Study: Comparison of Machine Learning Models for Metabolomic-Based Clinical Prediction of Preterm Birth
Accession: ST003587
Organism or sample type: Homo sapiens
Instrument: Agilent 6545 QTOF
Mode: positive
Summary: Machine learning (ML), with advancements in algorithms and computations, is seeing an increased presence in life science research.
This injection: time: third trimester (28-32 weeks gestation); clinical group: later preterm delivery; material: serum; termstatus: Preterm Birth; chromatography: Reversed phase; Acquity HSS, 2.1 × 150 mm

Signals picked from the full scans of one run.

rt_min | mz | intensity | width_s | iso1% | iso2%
8.20 | 307.151 | 4.9e2 | 26 | - | -
8.20 | 652.400 | 4.8e2 | 11 | - | -
8.20 | 414.299 | 2.7e3 | 3 | 23 | -
8.20 | 265.149 | 1.0e3 | 3 | - | -
8.20 | 630.887 | 5.0e2 | 12 | - | -
8.21 | 450.320 | 2.6e3 | 3 | 25 | -
8.21 | 432.310 | 2.0e3 | 3 | 24 | -
8.21 | 494.283 | 6.4e2 | 3 | - | -
8.21 | 488.267 | 5.3e2 | 4 | - | -
8.21 | 373.218 | 6.5e2 | 5 | - | -
8.21 | 179.143 | 6.3e2 | 4 | - | -
8.22 | 608.374 | 1.1e3 | 11 | 57 | -
8.22 | 299.146 | 2.3e3 | 3 | - | -
8.22 | 302.305 | 2.1e3 | 4 | - | -
8.22 | 607.397 | 8.5e2 | 8 | - | -
8.22 | 630.386 | 7.6e2 | 9 | - | -
8.22 | 321.202 | 5.3e2 | 34 | - | -
8.23 | 606.382 | 1.8e3 | 6 | - | -
8.23 | 223.167 | 5.7e2 | 12 | - | -
8.24 | 219.135 | 2.8e3 | 4 | - | -
8.24 | 309.130 | 6.5e2 | 3 | - | -
8.24 | 586.861 | 6.7e2 | 12 | - | -
8.25 | 176.142 | 8.3e2 | 5 | - | -
8.25 | 558.420 | 7.5e2 | 7 | - | -
8.25 | 155.570 | 6.2e2 | 3 | - | -
8.25 | 253.140 | 8.2e2 | 4 | - | -
8.25 | 405.188 | 7.9e2 | 4 | - | -
8.26 | 275.123 | 6.1e2 | 4 | - | -
8.26 | 330.245 | 5.3e2 | 4 | - | -
8.26 | 425.135 | 1.5e3 | 4 | - | -
8.26 | 404.206 | 1.3e3 | 3 | 28 | -
8.27 | 387.179 | 1.7e3 | 3 | 28 | -
8.27 | 316.188 | 8.0e2 | 3 | - | -
8.27 | 239.162 | 7.3e2 | 4 | - | -
8.28 | 586.360 | 1.2e3 | 11 | - | -
8.28 | 343.208 | 9.6e2 | 7 | - | -
8.28 | 269.208 | 1.1e3 | 3 | - | -
8.28 | 542.835 | 9.8e2 | 12 | - | -
8.28 | 418.253 | 5.9e2 | 16 | - | -
8.30 | 564.347 | 1.3e3 | 12 | 58 | -
8.30 | 259.130 | 1.3e3 | 8 | - | -
8.30 | 291.206 | 1.1e3 | 3 | - | -
8.30 | 303.216 | 6.7e2 | 4 | - | -
8.31 | 335.182 | 8.5e2 | 5 | - | -
8.31 | 285.205 | 7.7e2 | 4 | - | -
8.31 | 396.240 | 7.2e2 | 10 | - | -
8.31 | 295.151 | 5.1e2 | 23 | - | -
8.32 | 542.334 | 1.5e3 | 10 | - | -
8.33 | 223.130 | 5.5e2 | 4 | - | -
8.33 | 126.075 | 5.0e2 | 2 | - | -
8.34 | 520.321 | 1.5e3 | 11 | 55 | -
8.34 | 305.208 | 1.3e3 | 7 | - | -
8.34 | 128.951 | 1.0e3 | 88 | - | -
8.34 | 374.227 | 6.7e2 | 12 | - | -
8.34 | 198.185 | 5.1e2 | 4 | - | -
8.34 | 517.843 | 4.9e2 | 10 | - | -
8.35 | 280.191 | 8.9e2 | 6 | - | -
8.35 | 313.234 | 7.6e2 | 3 | - | -
8.36 | 498.308 | 1.4e3 | 11 | - | -
8.37 | 254.120 | 2.6e3 | 4 | 20 | -
8.37 | 476.294 | 1.5e3 | 10 | - | -
8.37 | 265.177 | 1.0e3 | 11 | - | -
8.37 | 412.320 | 6.2e2 | 4 | - | -
8.37 | 253.178 | 2.0e3 | 6 | - | -
8.37 | 681.436 | 9.0e2 | 15 | 39 | -
8.37 | 191.107 | 7.7e2 | 4 | - | -
8.37 | 235.130 | 6.8e2 | 5 | - | -
8.37 | 495.830 | 5.3e2 | 11 | 53 | -
8.37 | 402.225 | 4.8e2 | 5 | - | -
8.38 | 279.192 | 3.0e3 | 5 | - | -
8.38 | 311.146 | 1.9e3 | 6 | - | -
8.38 | 637.411 | 1.6e3 | 12 | 29 | -
8.38 | 208.065 | 1.1e3 | 4 | - | -
8.38 | 498.809 | 7.1e2 | 10 | - | -
8.38 | 251.162 | 5.2e2 | 6 | - | -
8.38 | 255.156 | 7.2e2 | 3 | - | -
8.38 | 345.203 | 5.9e2 | 3 | - | -
8.38 | 210.062 | 5.7e2 | 4 | - | -
8.39 | 407.182 | 2.8e3 | 3 | 19 | -
8.39 | 204.091 | 2.5e3 | 3 | 23 | -
8.39 | 593.386 | 2.3e3 | 12 | - | -
8.39 | 333.166 | 1.8e3 | 3 | 19 | -
8.39 | 161.096 | 1.3e3 | 3 | - | -
8.39 | 333.136 | 1.1e3 | 5 | - | -
8.39 | 224.604 | 1.1e3 | 3 | - | -
8.39 | 379.142 | 1.0e3 | 4 | - | -
8.39 | 221.117 | 8.7e2 | 4 | - | -
8.39 | 353.228 | 7.5e2 | 3 | - | -
8.39 | 291.156 | 7.5e2 | 5 | - | -
8.39 | 317.171 | 7.0e2 | 4 | - | -
8.39 | 183.175 | 5.8e2 | 13 | - | -
8.39 | 342.177 | 5.7e2 | 2 | 70 | -
8.39 | 707.373 | 5.5e2 | 1 | - | -
8.39 | 476.185 | 5.2e2 | 3 | - | -
8.39 | 309.166 | 5.0e2 | 23 | - | -
8.39 | 175.111 | 4.9e2 | 3 | - | -
8.40 | 178.581 | 3.5e3 | 4 | 27 | -
8.40 | 208.099 | 1.9e3 | 4 | - | -
8.40 | 627.319 | 1.1e3 | 3 | 33 | -
8.40 | 390.135 | 8.3e2 | 3 | - | -
8.40 | 57.069 | 7.1e2 | 4 | - | -
8.40 | 392.136 | 6.9e2 | 3 | - | -
8.40 | 333.065 | 5.9e2 | 4 | - | -
8.40 | 203.107 | 5.7e2 | 3 | - | -
8.40 | 588.430 | 5.2e2 | 11 | - | -
8.40 | 432.310 | 2.4e3 | 3 | 22 | -
8.40 | 351.147 | 1.4e3 | 4 | 23 | -
8.40 | 367.172 | 1.3e3 | 4 | - | -
8.40 | 187.586 | 1.2e3 | 4 | - | -
8.40 | 265.149 | 6.7e2 | 5 | - | -
8.40 | 305.162 | 6.3e2 | 2 | - | -
8.40 | 314.165 | 4.8e2 | 2 | - | -
8.41 | 199.094 | 2.0e3 | 4 | 28 | -
8.41 | 269.147 | 1.0e3 | 4 | - | -
8.41 | 494.283 | 9.5e2 | 3 | - | -
8.41 | 244.637 | 9.3e2 | 4 | - | -
8.41 | 374.163 | 8.4e2 | 4 | - | -
8.41 | 488.267 | 6.6e2 | 4 | - | -
8.41 | 315.134 | 6.2e2 | 3 | - | -
8.41 | 233.153 | 1.3e3 | 5 | - | -
8.41 | 531.219 | 1.2e3 | 4 | - | -
8.41 | 278.116 | 8.0e2 | 3 | - | -
8.41 | 269.112 | 6.5e2 | 3 | - | -
8.41 | 725.462 | 4.9e2 | 12 | - | -
8.42 | 307.048 | 1.5e3 | 4 | - | -
8.42 | 347.182 | 1.3e3 | 4 | 23 | -
8.42 | 594.389 | 6.7e2 | 12 | - | -
8.42 | 555.225 | 6.6e2 | 3 | - | -
8.42 | 121.029 | 5.2e2 | 5 | - | -
8.42 | 208.600 | 4.8e2 | 3 | - | -
8.42 | 467.166 | 3.4e3 | 3 | 21 | -
8.42 | 269.172 | 2.4e3 | 4 | - | -
8.42 | 172.052 | 1.4e3 | 4 | - | -
8.42 | 242.070 | 1.0e3 | 3 | - | -
8.42 | 476.796 | 6.3e2 | 14 | - | -
8.42 | 340.023 | 6.0e2 | 3 | - | -
8.42 | 159.525 | 5.9e2 | 4 | - | -
8.43 | 275.161 | 2.8e3 | 11 | - | -
8.43 | 295.188 | 7.1e2 | 5 | - | -
8.43 | 454.783 | 5.3e2 | 13 | - | -
8.43 | 549.360 | 3.2e3 | 11 | 26 | -
8.43 | 544.404 | 5.8e2 | 11 | - | -
8.45 | 251.127 | 2.1e3 | 4 | 13 | -
8.45 | 379.208 | 5.5e2 | 3 | - | -
8.45 | 209.117 | 1.1e3 | 3 | - | -
8.45 | 439.229 | 6.0e2 | 4 | - | -
8.45 | 174.560 | 6.0e2 | 5 | - | -
8.45 | 195.073 | 5.6e2 | 3 | - | -
8.46 | 255.098 | 8.8e2 | 3 | - | -
8.46 | 454.282 | 1.0e3 | 12 | - | -
8.46 | 339.177 | 9.0e2 | 8 | - | -
8.47 | 500.378 | 6.7e2 | 11 | - | -
8.47 | 445.198 | 9.2e2 | 10 | - | -
8.47 | 432.268 | 7.9e2 | 13 | - | -
8.49 | 219.175 | 1.2e3 | 4 | - | -
8.49 | 261.146 | 8.0e2 | 6 | - | -
8.49 | 432.770 | 5.2e2 | 11 | - | -
8.50 | 561.360 | 1.8e3 | 7 | 30 | -
8.51 | 489.302 | 1.4e3 | 7 | 28 | -
8.53 | 363.177 | 1.2e3 | 3 | - | -
8.53 | 456.352 | 6.9e2 | 11 | - | -
8.53 | 659.407 | 5.5e2 | 13 | 70 | -
8.54 | 231.136 | 2.8e3 | 4 | 15 | -
8.54 | 277.141 | 1.4e3 | 3 | - | -
8.54 | 462.311 | 1.1e3 | 9 | - | -
8.54 | 121.088 | 8.0e2 | 4 | - | -
8.55 | 122.096 | 1.1e3 | 6 | - | -
8.57 | 269.208 | 2.0e3 | 4 | 15 | -
8.57 | 637.895 | 4.8e2 | 12 | - | -
8.58 | 130.966 | 1.6e3 | 89 | - | -
8.58 | 519.312 | 5.0e2 | 12 | - | -
8.58 | 418.285 | 8.9e2 | 10 | - | -
8.58 | 186.185 | 8.8e2 | 7 | - | -
8.58 | 321.166 | 8.4e2 | 5 | - | -
8.59 | 615.380 | 8.8e2 | 11 | 69 | -
8.59 | 453.166 | 5.2e2 | 4 | - | -
8.59 | 563.339 | 5.0e2 | 9 | - | -
8.60 | 415.210 | 9.3e2 | 4 | - | -
8.61 | 315.156 | 4.9e2 | 4 | - | -
8.61 | 245.151 | 5.0e2 | 13 | - | -
8.62 | 419.239 | 5.7e2 | 4 | - | -
8.62 | 195.583 | 8.2e2 | 4 | - | -
8.63 | 125.986 | 1.6e3 | 63 | - | -
8.63 | 491.299 | 7.5e2 | 15 | - | -
8.63 | 347.182 | 5.9e2 | 4 | - | -
8.64 | 306.208 | 9.8e2 | 5 | - | -
8.64 | 469.287 | 8.0e2 | 11 | - | -
8.65 | 447.273 | 1.2e3 | 14 | - | -
8.65 | 98.984 | 6.5e2 | 6 | - | -
8.65 | 593.869 | 5.5e2 | 13 | 52 | -
8.66 | 348.989 | 2.6e3 | 4 | - | -
8.66 | 350.987 | 2.0e3 | 5 | - | -
8.66 | 239.126 | 1.6e3 | 3 | - | -
8.66 | 289.177 | 1.0e3 | 4 | - | -
8.66 | 307.223 | 9.3e2 | 8 | - | -
8.66 | 329.005 | 7.2e2 | 6 | - | -
8.66 | 417.224 | 5.0e2 | 3 | - | -
8.67 | 327.007 | 7.6e2 | 6 | - | -
8.67 | 352.983 | 5.5e2 | 5 | - | -
8.67 | 447.776 | 4.8e2 | 15 | - | -
